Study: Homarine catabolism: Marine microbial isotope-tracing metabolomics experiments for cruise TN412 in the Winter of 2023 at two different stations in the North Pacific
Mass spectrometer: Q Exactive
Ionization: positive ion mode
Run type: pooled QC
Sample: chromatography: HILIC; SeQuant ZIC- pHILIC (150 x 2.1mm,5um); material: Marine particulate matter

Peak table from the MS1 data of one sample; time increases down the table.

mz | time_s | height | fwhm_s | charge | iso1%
202.992 | 686 | 4.7e4 | 5 | - | -
242.987 | 686 | 4.5e4 | 9 | - | -
179.102 | 686 | 4.5e4 | 8 | - | -
219.005 | 686 | 4.4e4 | 6 | - | -
286.977 | 686 | 4.4e4 | 3 | - | -
184.112 | 686 | 3.5e4 | 5 | - | -
139.973 | 686 | 3.0e4 | 5 | - | -
217.107 | 686 | 3.0e4 | 19 | - | -
178.123 | 686 | 2.9e4 | 10 | - | -
240.022 | 687 | 2.6e5 | 82 | - | -
242.020 | 687 | 7.1e4 | 23 | - | -
217.007 | 687 | 6.1e4 | 13 | - | -
115.123 | 687 | 5.1e4 | 25 | - | -
192.087 | 687 | 4.0e4 | 12 | - | -
161.063 | 687 | 3.2e4 | 9 | - | -
76.076 | 687 | 3.1e4 | 6 | - | -
190.107 | 688 | 2.6e5 | 17 | 1 | 7
73.065 | 688 | 6.7e4 | 11 | - | -
210.076 | 688 | 5.2e4 | 9 | - | -
503.913 | 688 | 4.5e4 | 12 | - | -
499.952 | 688 | 4.0e4 | 16 | - | -
294.155 | 688 | 3.9e4 | 9 | - | -
180.073 | 688 | 3.7e4 | 16 | - | -
109.102 | 688 | 2.9e4 | 66 | - | -
99.045 | 688 | 2.8e4 | 9 | - | -
238.988 | 689 | 7.7e4 | 29 | - | -
197.995 | 689 | 6.8e4 | 17 | - | -
145.134 | 689 | 3.7e4 | 24 | - | -
397.972 | 689 | 3.5e4 | 27 | - | -
650.883 | 689 | 3.0e4 | 11 | - | -
604.895 | 689 | 3.0e4 | 10 | - | -
124.087 | 690 | 1.6e5 | 8 | - | -
416.979 | 690 | 3.7e4 | 16 | - | -
733.853 | 690 | 3.5e4 | 8 | - | -
246.110 | 690 | 3.1e4 | 14 | - | -
60.065 | 691 | 1.8e5 | 45 | - | -
183.161 | 691 | 4.6e4 | 39 | - | -
310.988 | 691 | 3.3e4 | 15 | - | -
217.155 | 691 | 3.0e4 | 9 | - | -
120.973 | 692 | 3.0e4 | 13 | - | -
237.987 | 693 | 1.7e5 | 212 | - | -
501.914 | 693 | 7.8e4 | 36 | - | -
241.155 | 693 | 5.8e4 | 46 | - | -
157.097 | 693 | 3.0e4 | 20 | - | -
139.018 | 694 | 3.1e5 | 21 | - | -
60.058 | 694 | 6.2e4 | 6 | - | -
498.950 | 694 | 6.1e4 | 14 | - | -
542.940 | 694 | 5.0e4 | 24 | - | -
214.971 | 694 | 4.5e4 | 10 | - | -
327.001 | 694 | 3.6e4 | 49 | - | -
712.879 | 694 | 3.0e4 | 13 | - | -
396.970 | 695 | 8.7e4 | 18 | - | -
112.051 | 695 | 4.9e4 | 15 | - | -
130.159 | 695 | 4.7e4 | 73 | - | -
242.115 | 695 | 4.3e4 | 8 | - | -
83.018 | 696 | 6.1e4 | 87 | - | -
111.067 | 696 | 3.8e4 | 33 | - | -
109.076 | 696 | 3.8e4 | 21 | - | -
82.066 | 696 | 3.0e4 | 48 | - | -
73.077 | 697 | 3.1e5 | 4 | - | -
61.040 | 697 | 2.3e5 | 21 | - | -
112.087 | 697 | 2.1e5 | 4 | - | -
140.082 | 697 | 1.5e5 | 4 | - | -
97.077 | 697 | 1.4e5 | 5 | - | -
137.082 | 697 | 1.3e5 | 5 | - | -
101.071 | 697 | 1.2e5 | 4 | - | -
122.072 | 697 | 1.1e5 | 5 | - | -
123.067 | 697 | 8.2e4 | 4 | - | -
194.078 | 697 | 6.6e4 | 8 | - | -
125.020 | 697 | 6.4e4 | 16 | - | -
136.087 | 697 | 5.4e4 | 8 | - | -
165.114 | 697 | 4.5e4 | 10 | - | -
114.067 | 697 | 4.4e4 | 10 | - | -
438.998 | 697 | 4.4e4 | 10 | - | -
138.066 | 697 | 3.9e4 | 14 | - | -
158.154 | 697 | 3.9e4 | 41 | - | -
77.039 | 697 | 3.9e4 | 10 | - | -
87.092 | 697 | 3.8e4 | 4 | - | -
128.082 | 697 | 3.4e4 | 17 | - | -
166.098 | 697 | 3.4e4 | 26 | - | -
133.074 | 697 | 3.0e4 | 8 | - | -
98.097 | 698 | 8.3e4 | 40 | - | -
60.058 | 698 | 5.5e4 | 8 | - | -
202.108 | 698 | 5.0e4 | 10 | - | -
398.968 | 698 | 3.6e4 | 46 | - | -
226.053 | 698 | 3.3e4 | 33 | - | -
111.805 | 698 | 3.1e4 | 129 | - | -
113.110 | 699 | 1.0e5 | 19 | - | -
220.118 | 699 | 5.7e4 | 11 | - | -
150.027 | 699 | 3.5e4 | 10 | - | -
97.065 | 699 | 3.0e4 | 14 | - | -
125.108 | 699 | 3.0e4 | 43 | - | -
340.036 | 700 | 4.1e4 | 9 | - | -
252.068 | 700 | 3.2e4 | 7 | - | -
261.120 | 700 | 3.0e4 | 10 | - | -
218.139 | 701 | 6.2e4 | 12 | - | -
269.035 | 701 | 5.1e4 | 25 | - | -
110.072 | 702 | 2.0e5 | 17 | - | -
368.098 | 702 | 8.0e4 | 30 | - | -
261.006 | 702 | 6.8e4 | 10 | - | -
313.143 | 702 | 4.0e4 | 31 | - | -
354.051 | 702 | 3.9e4 | 27 | - | -
132.066 | 702 | 3.7e4 | 19 | - | -
240.998 | 702 | 3.6e4 | 11 | - | -
259.008 | 702 | 1.2e5 | 16 | - | -
159.077 | 702 | 4.9e4 | 12 | - | -
157.080 | 702 | 3.1e4 | 13 | - | -
309.041 | 703 | 2.9e5 | 74 | - | -
278.994 | 703 | 3.7e4 | 11 | - | -
148.043 | 704 | 5.4e4 | 10 | - | -
102.128 | 704 | 3.1e4 | 12 | - | -
355.934 | 704 | 3.0e4 | 27 | - | -
118.123 | 704 | 2.8e4 | 29 | - | -
129.066 | 705 | 8.6e4 | 10 | - | -
260.009 | 705 | 3.5e4 | 18 | - | -
230.044 | 705 | 3.3e4 | 15 | - | -
123.007 | 705 | 3.1e4 | 131 | - | -
392.288 | 705 | 3.1e4 | 120 | - | -
239.139 | 706 | 2.4e5 | 224 | 1 | 15
126.022 | 706 | 1.8e5 | 10 | - | -
91.055 | 706 | 1.3e5 | 43 | - | -
162.076 | 706 | 5.6e4 | 13 | - | -
134.081 | 706 | 3.7e4 | 6 | - | -
88.076 | 707 | 2.3e5 | 32 | - | -
75.056 | 707 | 1.6e5 | 31 | - | -
332.076 | 707 | 4.4e4 | 13 | - | -
124.004 | 707 | 3.3e4 | 44 | - | -
94.546 | 708 | 1.5e5 | 12 | - | -
234.070 | 708 | 5.8e4 | 7 | - | -
304.122 | 708 | 3.2e4 | 12 | - | -
130.047 | 709 | 2.7e5 | 10 | - | -
114.559 | 709 | 3.1e4 | 12 | - | -
272.970 | 710 | 3.3e4 | 65 | - | -
193.043 | 710 | 3.1e4 | 8 | - | -
131.034 | 710 | 2.8e4 | 8 | - | -
95.050 | 711 | 6.9e4 | 13 | - | -
94.546 | 712 | 1.6e5 | 51 | - | -
100.113 | 712 | 9.8e4 | 41 | - | -
250.111 | 712 | 5.2e4 | 10 | - | -
290.269 | 712 | 3.1e4 | 22 | - | -
188.092 | 712 | 2.9e4 | 12 | - | -
303.119 | 713 | 2.2e5 | 10 | - | -
312.041 | 713 | 7.0e4 | 56 | - | -
173.993 | 713 | 3.0e4 | 13 | - | -
113.110 | 714 | 1.1e5 | 24 | - | -
218.003 | 714 | 4.9e4 | 22 | - | -
127.073 | 714 | 4.5e4 | 8 | - | -
180.052 | 714 | 3.9e4 | 16 | - | -
733.854 | 714 | 3.3e4 | 8 | - | -
120.066 | 715 | 6.6e4 | 13 | - | -
192.069 | 716 | 3.5e4 | 8 | - | -
237.975 | 716 | 3.0e4 | 12 | - | -
122.097 | 717 | 3.6e4 | 20 | - | -
279.159 | 717 | 3.3e4 | 17 | - | -
98.985 | 717 | 3.0e4 | 17 | - | -
88.076 | 719 | 2.4e5 | 30 | - | -
95.050 | 720 | 8.9e4 | 37 | - | -
101.028 | 720 | 4.0e4 | 27 | - | -
218.139 | 720 | 2.9e4 | 11 | - | -
60.065 | 720 | 9.7e4 | 7 | - | -
85.042 | 720 | 3.0e4 | 7 | - | -
193.134 | 720 | 2.9e4 | 51 | - | -
146.092 | 722 | 1.2e5 | 12 | - | -
83.039 | 722 | 3.0e4 | 68 | - | -
282.118 | 722 | 2.2e5 | 11 | - | -
439.995 | 722 | 3.2e4 | 38 | - | -
142.002 | 723 | 1.3e5 | 193 | - | -
204.123 | 723 | 1.1e5 | 10 | - | -
135.067 | 723 | 1.0e5 | 12 | - | -
132.102 | 723 | 7.4e4 | 11 | - | -
85.029 | 723 | 5.9e4 | 10 | - | -
114.956 | 723 | 4.4e4 | 15 | - | -
210.072 | 723 | 4.3e4 | 10 | - | -
199.169 | 723 | 3.5e4 | 33 | - | -
171.077 | 723 | 3.4e4 | 11 | - | -
88.058 | 723 | 3.4e4 | 10 | - | -
163.060 | 723 | 3.2e4 | 15 | - | -
102.055 | 723 | 3.0e4 | 16 | - | -
291.069 | 724 | 1.4e5 | 10 | - | -
153.090 | 724 | 1.3e5 | 11 | - | -
136.064 | 724 | 7.7e4 | 11 | - | -
478.053 | 724 | 4.6e4 | 10 | - | -
97.029 | 724 | 4.5e4 | 12 | - | -
151.090 | 724 | 2.9e4 | 8 | - | -
148.074 | 725 | 2.7e5 | 11 | 1 | 13
101.071 | 725 | 8.2e4 | 15 | - | -
89.055 | 725 | 3.9e4 | 10 | - | -
150.087 | 725 | 3.9e4 | 13 | - | -
198.185 | 725 | 3.3e4 | 8 | - | -
332.083 | 726 | 1.4e5 | 12 | 1 | 28
131.047 | 726 | 1.1e5 | 10 | - | -
152.093 | 726 | 1.1e5 | 12 | - | -
269.087 | 726 | 6.0e4 | 13 | - | -
275.091 | 726 | 5.4e4 | 54 | - | -
295.144 | 726 | 4.7e4 | 11 | - | -
257.267 | 726 | 3.1e4 | 104 | - | -
145.050 | 727 | 5.0e4 | 17 | - | -
85.048 | 727 | 4.0e4 | 13 | - | -
139.123 | 727 | 3.1e4 | 12 | - | -
104.107 | 729 | 2.7e5 | 28 | - | -
